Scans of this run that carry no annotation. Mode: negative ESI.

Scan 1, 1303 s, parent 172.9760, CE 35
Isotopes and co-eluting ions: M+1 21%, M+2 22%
#m/e, int
65.0133, 11
74.9926, 53
90.9701, 14
91.0289, 7
106.0398, 5
119.0241, 9
131.0354, 5
132.0558, 20
132.9834, 100
146.0352, 14
146.0715, 5
154.9470, 6
154.9589, 22
172.9762, 91

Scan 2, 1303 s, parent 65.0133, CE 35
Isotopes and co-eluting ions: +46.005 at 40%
#m/e, int
64.0055, 2
65.0133, 100

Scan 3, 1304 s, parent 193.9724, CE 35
#m/e, int
66.0772, 1
74.9265, 2
81.8931, 1
86.0576, 1
104.0176, 1
167.0352, 1
191.9749, 2
193.9725, 100

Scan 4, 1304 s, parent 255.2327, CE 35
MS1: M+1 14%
#m/e, int
74.9927, 3
194.9589, 1
207.9483, 3
221.8012, 1
228.9334, 2
228.9442, 2
229.9438, 2
241.9231, 4
241.9353, 2
242.9219, 1
242.9343, 1
250.9387, 2
251.9381, 1
255.2332, 100

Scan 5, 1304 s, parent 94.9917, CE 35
#m/e, int
76.9689, 100
94.9919, 46

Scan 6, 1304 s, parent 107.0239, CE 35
#m/e, int
65.0133, 100
65.9973, 5
66.0086, 5

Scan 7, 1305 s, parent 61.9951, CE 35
#m/e, int
60.9920, 1
61.9872, 100
61.9953, 61

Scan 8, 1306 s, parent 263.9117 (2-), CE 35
#m/e, int
202.9474, 24
215.9373, 87
216.4379, 30
224.9424, 100
225.4429, 46
228.9268, 42
237.9322, 98
238.4323, 34
250.9103, 18
250.9221, 84
251.4230, 46
259.9272, 36
263.9130, 34
272.9169, 24

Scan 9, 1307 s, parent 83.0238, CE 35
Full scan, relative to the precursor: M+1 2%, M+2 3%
#m/e, int
65.0133, 2
68.0004, 1
83.0239, 100

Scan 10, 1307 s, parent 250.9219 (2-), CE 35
#m/e, int
74.9926, 18
202.9475, 18
215.9373, 46
216.4378, 30
224.9423, 76
224.9534, 22
225.4428, 29
232.9524, 21
237.9043, 23
237.9321, 66
238.4328, 17
250.9220, 31
268.9652, 34
276.9428, 100

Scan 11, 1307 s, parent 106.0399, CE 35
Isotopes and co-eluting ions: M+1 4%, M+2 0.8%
#m/e, int
59.9954, 1
64.0181, 10
65.0133, 15
79.0289, 1
106.0399, 100

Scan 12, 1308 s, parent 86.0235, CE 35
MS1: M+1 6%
#m/e, int
68.9348, 3
71.8988, 3
75.0582, 4
86.0236, 100

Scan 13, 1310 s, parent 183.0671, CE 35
#m/e, int
65.0133, 18
65.9536, 12
74.9925, 36
76.9901, 41
78.9177, 14
98.9917, 13
130.0404, 12
142.0399, 20
143.0479, 46
156.0560, 97
183.0669, 100

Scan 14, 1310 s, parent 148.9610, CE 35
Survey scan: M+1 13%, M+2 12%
#m/e, int
74.9926, 59
106.0398, 2
148.9610, 100

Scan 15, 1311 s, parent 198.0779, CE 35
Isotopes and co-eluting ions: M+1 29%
#m/e, int
65.0133, 31
74.9925, 48
93.0333, 22
105.0445, 12
106.0398, 16
129.0448, 13
130.0400, 21
132.9832, 60
144.0556, 26
156.0558, 25
157.0510, 30
171.0669, 100
172.9760, 60
198.0775, 41

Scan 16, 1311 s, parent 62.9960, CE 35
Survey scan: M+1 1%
#m/e, int
62.9962, 100

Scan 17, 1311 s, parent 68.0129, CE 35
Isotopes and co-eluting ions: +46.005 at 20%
#m/e, int
50.0024, 35
65.9974, 4
68.0130, 100

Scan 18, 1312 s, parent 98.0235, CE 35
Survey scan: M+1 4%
#m/e, int
66.0086, 3
70.0287, 3
74.8882, 1
74.9087, 1
80.0130, 2
80.0242, 2
88.0396, 1
98.0236, 100

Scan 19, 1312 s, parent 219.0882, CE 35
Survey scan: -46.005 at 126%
#m/e, int
66.0804, 20
68.9010, 18
74.9927, 44
74.9968, 26
152.9542, 18
162.0551, 23
190.9751, 28
192.0773, 18
217.0610, 38
217.0740, 100
219.0888, 27

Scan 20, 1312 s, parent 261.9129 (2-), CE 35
#m/e, int
60.9919, 13
74.9926, 33
215.9362, 15
222.9439, 19
224.9426, 21
235.9334, 42
244.9387, 33
248.9237, 26
257.9289, 100
258.4298, 44
261.9134, 83
270.9184, 54
271.4198, 18
279.9243, 20

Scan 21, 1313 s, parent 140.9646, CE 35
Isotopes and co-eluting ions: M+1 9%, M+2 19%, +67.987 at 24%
#m/e, int
63.9613, 4
74.9926, 100
99.0553, 3

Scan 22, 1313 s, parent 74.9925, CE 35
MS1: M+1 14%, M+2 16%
#m/e, int
74.9926, 100

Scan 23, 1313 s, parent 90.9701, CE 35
#m/e, int
50.0024, 6
53.8997, 1
59.9661, 1
64.0180, 1
73.0899, 1
74.9896, 10
79.0876, 1
90.9702, 100

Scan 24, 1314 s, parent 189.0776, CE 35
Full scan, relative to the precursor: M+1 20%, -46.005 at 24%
#m/e, int
65.0134, 13
74.9926, 31
82.0399, 7
90.9703, 7
106.0399, 13
132.9834, 20
147.0666, 14
148.0509, 11
148.9611, 100
162.0667, 8
162.9776, 7
174.9404, 12
175.9676, 12
189.0775, 12

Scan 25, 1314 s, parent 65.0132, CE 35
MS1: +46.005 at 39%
#m/e, int
64.0055, 2
65.0133, 100

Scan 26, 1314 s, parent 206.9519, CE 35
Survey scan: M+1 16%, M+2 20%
#m/e, int
74.9926, 1
132.9834, 7
188.9413, 1
206.9520, 100

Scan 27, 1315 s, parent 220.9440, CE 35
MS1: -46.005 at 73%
#m/e, int
60.9920, 8
74.9926, 100
75.9935, 7
159.1388, 7
185.9602, 8
186.1392, 7
190.9746, 12
194.9584, 18
198.9497, 11
203.9642, 7
207.9469, 36
211.9394, 7
216.9539, 17
220.9449, 43

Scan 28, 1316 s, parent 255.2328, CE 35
#m/e, int
74.9926, 3
194.9587, 1
195.9581, 1
207.9486, 2
215.9436, 1
228.0891, 1
228.9332, 2
228.9443, 2
229.9439, 2
241.9230, 4
241.9350, 1
242.9341, 2
250.9397, 2
255.2331, 100

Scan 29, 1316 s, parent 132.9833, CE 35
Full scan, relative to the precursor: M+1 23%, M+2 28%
#m/e, int
65.0133, 2
67.0290, 1
74.8812, 1
74.9926, 8
82.0399, 1
91.0290, 2
92.0323, 1
93.0001, 1
106.0399, 2
132.9833, 100

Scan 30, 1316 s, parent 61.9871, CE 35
#m/e, int
60.9919, 1
61.9872, 100
61.9953, 60

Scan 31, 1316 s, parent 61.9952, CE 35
#m/e, int
60.9919, 1
61.9872, 100
61.9953, 62

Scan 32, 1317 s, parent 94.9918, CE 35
#m/e, int
76.9688, 100
94.9918, 45

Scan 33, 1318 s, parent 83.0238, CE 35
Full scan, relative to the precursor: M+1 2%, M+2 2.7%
#m/e, int
65.0133, 2
65.9974, 1
68.0004, 1
83.0239, 100

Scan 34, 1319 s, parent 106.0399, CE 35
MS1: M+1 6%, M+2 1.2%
#m/e, int
56.0642, 1
64.0181, 8
65.0133, 15
65.9974, 1
66.9262, 1
79.0289, 1
104.0578, 1
106.0399, 100

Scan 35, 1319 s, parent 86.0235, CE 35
#m/e, int
50.6617, 3
53.3310, 3
58.1895, 3
61.4283, 3
61.4987, 3
62.1208, 3
69.3751, 3
71.8904, 3
75.1399, 3
83.7858, 4
86.0236, 100

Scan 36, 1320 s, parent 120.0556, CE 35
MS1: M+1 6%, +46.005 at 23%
#m/e, int
54.9784, 1
64.0115, 1
65.0133, 4
65.9973, 2
77.0133, 1
78.0676, 1
79.0289, 3
88.8883, 1
93.0082, 3
94.9919, 5
105.0322, 2
120.0556, 100

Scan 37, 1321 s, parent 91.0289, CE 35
#m/e, int
50.0025, 19
59.0375, 2
59.9661, 2
64.0180, 5
65.0133, 3
74.9896, 33
91.0290, 100

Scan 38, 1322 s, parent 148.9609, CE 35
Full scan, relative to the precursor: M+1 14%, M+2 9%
#m/e, int
74.9926, 60
106.0398, 3
148.9610, 100

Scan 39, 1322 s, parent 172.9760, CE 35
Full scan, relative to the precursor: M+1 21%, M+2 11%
#m/e, int
65.0133, 7
74.9926, 48
90.9702, 12
91.0290, 8
106.0400, 5
119.0241, 8
132.0557, 16
132.9833, 100
133.9841, 5
146.0352, 12
146.0714, 4
154.9472, 6
154.9590, 19
172.9762, 84

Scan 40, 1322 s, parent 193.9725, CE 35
#m/e, int
65.9973, 1
70.9771, 1
82.0399, 2
115.9020, 1
167.0360, 1
191.9750, 2
193.9726, 100

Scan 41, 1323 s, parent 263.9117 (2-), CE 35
#m/e, int
202.9474, 32
215.9372, 85
216.4379, 20
224.9425, 89
225.4430, 35
228.9275, 24
237.9324, 100
238.4330, 50
250.9085, 32
250.9233, 77
251.4228, 32
259.4286, 18
259.9274, 34
260.4274, 18

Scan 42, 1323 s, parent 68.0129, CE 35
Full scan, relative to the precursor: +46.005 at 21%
#m/e, int
50.0024, 36
65.9974, 3
68.0130, 100

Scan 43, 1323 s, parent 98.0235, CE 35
#m/e, int
66.0086, 2
70.0286, 3
73.9863, 1
80.0129, 2
80.0242, 2
98.0236, 100

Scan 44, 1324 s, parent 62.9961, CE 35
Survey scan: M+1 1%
#m/e, int
62.9962, 100

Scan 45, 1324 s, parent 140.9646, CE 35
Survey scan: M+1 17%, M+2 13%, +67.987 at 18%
#m/e, int
63.9613, 6
74.9926, 100

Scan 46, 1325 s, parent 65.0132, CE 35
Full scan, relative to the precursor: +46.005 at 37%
#m/e, int
64.0055, 2
65.0133, 100

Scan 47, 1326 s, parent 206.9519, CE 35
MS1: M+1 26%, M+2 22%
#m/e, int
74.9926, 1
132.9834, 7
188.9412, 1
206.9520, 100

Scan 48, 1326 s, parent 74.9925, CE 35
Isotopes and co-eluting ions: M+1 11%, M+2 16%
#m/e, int
74.9926, 100

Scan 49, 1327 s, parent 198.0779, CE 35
#m/e, int
65.0133, 43
74.9926, 36
93.0334, 11
106.0399, 19
130.0401, 18
132.0556, 9
132.9832, 61
141.0008, 12
144.0558, 20
156.0561, 29
157.0510, 37
171.0669, 100
172.9760, 46
198.0777, 54

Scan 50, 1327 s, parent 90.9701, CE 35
#m/e, int
50.0024, 10
64.0056, 1
64.0181, 1
65.0133, 1
74.9896, 11
90.9702, 100

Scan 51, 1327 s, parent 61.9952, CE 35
#m/e, int
60.9920, 1
61.9872, 100
61.9953, 61

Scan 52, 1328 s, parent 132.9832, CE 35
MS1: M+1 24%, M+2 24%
#m/e, int
65.0133, 1
74.9926, 8
91.0291, 2
92.0324, 1
93.0001, 1
106.0399, 2
132.9833, 100

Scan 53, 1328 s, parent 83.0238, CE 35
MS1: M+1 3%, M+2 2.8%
#m/e, int
56.0004, 1
65.0133, 2
65.9974, 1
68.0005, 1
83.0239, 100

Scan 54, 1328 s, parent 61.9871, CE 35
#m/e, int
60.9919, 1
61.9872, 100
61.9953, 62

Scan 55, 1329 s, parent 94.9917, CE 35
#m/e, int
76.9688, 100
94.9918, 50

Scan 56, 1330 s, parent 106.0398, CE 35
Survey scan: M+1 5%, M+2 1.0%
#m/e, int
64.0181, 10
65.0133, 14
66.9599, 1
79.0290, 1
106.0399, 100

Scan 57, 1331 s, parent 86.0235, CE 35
#m/e, int
59.9528, 3
64.0926, 3
67.8883, 3
86.0236, 100

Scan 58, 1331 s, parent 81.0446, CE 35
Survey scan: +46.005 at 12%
#m/e, int
64.0181, 4
65.0133, 17
65.9891, 1
81.0446, 100

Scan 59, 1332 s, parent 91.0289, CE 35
#m/e, int
50.0025, 29
59.9661, 3
64.0182, 6
65.0134, 3
74.9340, 3
74.9896, 36
75.0472, 3
91.0290, 100

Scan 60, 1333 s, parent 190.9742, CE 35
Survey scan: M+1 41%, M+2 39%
#m/e, int
74.9924, 1
90.9702, 1
132.9832, 1
150.9586, 1
164.0456, 1
164.9386, 4
190.9743, 100

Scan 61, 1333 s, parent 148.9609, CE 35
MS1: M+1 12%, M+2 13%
#m/e, int
74.9926, 55
106.0400, 2
148.9611, 100

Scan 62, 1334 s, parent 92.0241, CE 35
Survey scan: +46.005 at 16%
#m/e, int
50.0025, 5
65.0133, 100
92.0242, 62

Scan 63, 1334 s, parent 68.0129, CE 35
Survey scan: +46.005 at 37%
#m/e, int
50.0024, 32
65.9973, 3
68.0130, 100

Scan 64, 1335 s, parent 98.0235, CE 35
#m/e, int
60.9759, 1
66.0087, 2
70.0287, 3
80.0243, 2
98.0236, 100

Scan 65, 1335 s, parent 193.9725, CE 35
#m/e, int
58.0212, 1
58.0286, 1
65.9198, 1
68.8801, 1
84.0317, 1
86.9282, 1
107.0237, 1
167.0352, 1
183.0328, 1
190.9733, 1
191.9750, 4
193.9725, 100

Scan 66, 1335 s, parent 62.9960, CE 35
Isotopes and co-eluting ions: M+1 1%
#m/e, int
62.9962, 100

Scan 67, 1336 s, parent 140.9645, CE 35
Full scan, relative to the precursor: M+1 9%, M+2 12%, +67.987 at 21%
#m/e, int
63.9613, 5
74.9926, 100

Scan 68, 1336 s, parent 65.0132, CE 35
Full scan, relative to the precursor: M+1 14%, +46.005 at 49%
#m/e, int
64.0055, 2
65.0133, 100

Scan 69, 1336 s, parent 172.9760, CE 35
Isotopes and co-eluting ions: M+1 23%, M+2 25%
#m/e, int
65.0133, 11
67.0289, 5
74.9926, 48
90.9702, 13
91.0290, 7
106.0400, 7
119.0239, 12
132.0557, 19
132.9834, 100
146.0351, 16
146.0717, 5
154.9469, 6
154.9589, 23
172.9762, 89

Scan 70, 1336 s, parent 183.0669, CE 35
#m/e, int
65.0133, 18
66.0492, 13
72.8983, 13
74.9927, 38
76.9902, 48
89.0132, 14
141.0007, 18
142.0401, 21
143.0480, 62
145.1217, 14
153.0059, 17
156.0558, 100
157.0514, 24
183.0671, 88

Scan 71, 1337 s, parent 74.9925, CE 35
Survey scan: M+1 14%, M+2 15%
#m/e, int
74.9926, 100

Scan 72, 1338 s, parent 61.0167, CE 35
#m/e, int
60.9919, 100

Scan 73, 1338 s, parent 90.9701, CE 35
#m/e, int
50.0024, 7
53.9692, 1
59.9661, 1
64.0181, 1
66.9110, 1
74.9896, 9
75.9246, 1
82.9496, 1
90.9702, 100

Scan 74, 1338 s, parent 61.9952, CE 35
#m/e, int
60.9919, 1
61.9872, 100
61.9953, 59

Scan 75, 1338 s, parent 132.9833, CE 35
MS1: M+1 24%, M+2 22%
#m/e, int
65.0133, 2
67.0289, 1
74.9926, 8
82.0399, 1
91.0289, 1
92.0242, 1
92.0323, 1
93.0002, 1
106.0398, 2
132.9833, 100

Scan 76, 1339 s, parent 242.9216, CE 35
#m/e, int
63.9599, 14
74.9926, 54
76.9900, 13
194.9585, 36
207.9482, 100
216.9256, 19
216.9420, 39
216.9534, 23
220.9379, 33
229.9156, 22
229.9319, 100
229.9438, 31
238.9203, 24
242.9206, 61

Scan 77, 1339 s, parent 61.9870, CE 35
#m/e, int
60.9919, 1
61.9872, 100
61.9953, 62

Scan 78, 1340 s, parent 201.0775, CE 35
#m/e, int
65.0133, 41
65.9974, 27
74.9926, 79
76.9902, 32
91.0290, 28
132.0557, 29
133.0399, 25
134.9807, 82
137.0348, 45
159.0669, 27
160.0508, 47
174.0668, 76
174.9740, 100
201.0778, 82

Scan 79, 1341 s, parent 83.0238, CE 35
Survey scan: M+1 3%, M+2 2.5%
#m/e, int
56.0005, 1
65.0133, 2
65.9974, 1
68.0004, 1
83.0239, 100

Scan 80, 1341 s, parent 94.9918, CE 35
#m/e, int
76.9688, 100
94.9918, 47

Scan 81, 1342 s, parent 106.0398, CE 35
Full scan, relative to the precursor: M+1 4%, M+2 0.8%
#m/e, int
52.9804, 1
64.0181, 11
65.0133, 15
75.9312, 1
79.0289, 1
83.0354, 1
83.0553, 1
106.0399, 100

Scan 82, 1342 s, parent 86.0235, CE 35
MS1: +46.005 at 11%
#m/e, int
53.9638, 3
57.6252, 3
59.0127, 3
71.4468, 3
71.4491, 3
74.5619, 3
77.2122, 3
86.0236, 100

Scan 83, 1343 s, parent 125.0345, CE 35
#m/e, int
58.0288, 14
65.9974, 23
67.0290, 52
81.0448, 15
82.0287, 17
83.0240, 14
97.0396, 22
125.0345, 100

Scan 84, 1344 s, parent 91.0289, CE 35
#m/e, int
50.0024, 24
56.9559, 2
59.9661, 3
64.0181, 5
74.9896, 37
91.0290, 100

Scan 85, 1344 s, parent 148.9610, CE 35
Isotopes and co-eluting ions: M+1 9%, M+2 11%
#m/e, int
74.9926, 56
106.0401, 2
148.9610, 100

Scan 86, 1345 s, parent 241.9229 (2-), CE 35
#m/e, int
74.9926, 60
202.9537, 15
215.0936, 15
215.9438, 35
216.4446, 19
219.1757, 16
219.1889, 30
224.9599, 17
228.9330, 100
228.9448, 21
229.4338, 20
241.9223, 66
250.9406, 12
251.4414, 13

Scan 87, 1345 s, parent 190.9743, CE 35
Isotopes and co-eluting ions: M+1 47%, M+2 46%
#m/e, int
74.9926, 1
90.9701, 1
108.0555, 1
132.9834, 1
150.9585, 1
164.0459, 1
164.9387, 4
190.9743, 100

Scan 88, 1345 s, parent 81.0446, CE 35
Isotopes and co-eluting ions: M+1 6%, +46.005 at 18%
#m/e, int
64.0181, 4
65.0134, 17
81.0446, 100

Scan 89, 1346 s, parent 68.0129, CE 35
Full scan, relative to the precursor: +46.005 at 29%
#m/e, int
50.0024, 36
65.9974, 3
68.0130, 100

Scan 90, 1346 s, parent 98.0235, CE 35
#m/e, int
66.0086, 4
70.0286, 3
75.9083, 2
80.0131, 2
80.0241, 2
94.0050, 1
98.0236, 100

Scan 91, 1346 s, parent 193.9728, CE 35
#m/e, int
109.0397, 2
156.0163, 1
182.9675, 1
191.9752, 4
193.9726, 100

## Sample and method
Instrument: Q Exactive
Sample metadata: material: standard mix of compounds in water; run type: standard; method: HILIC negative mode DDA; sample source: Standards; chromatography: HILIC; SeQuant ZIC- pHILIC (150 x 2.1mm,5um)
Data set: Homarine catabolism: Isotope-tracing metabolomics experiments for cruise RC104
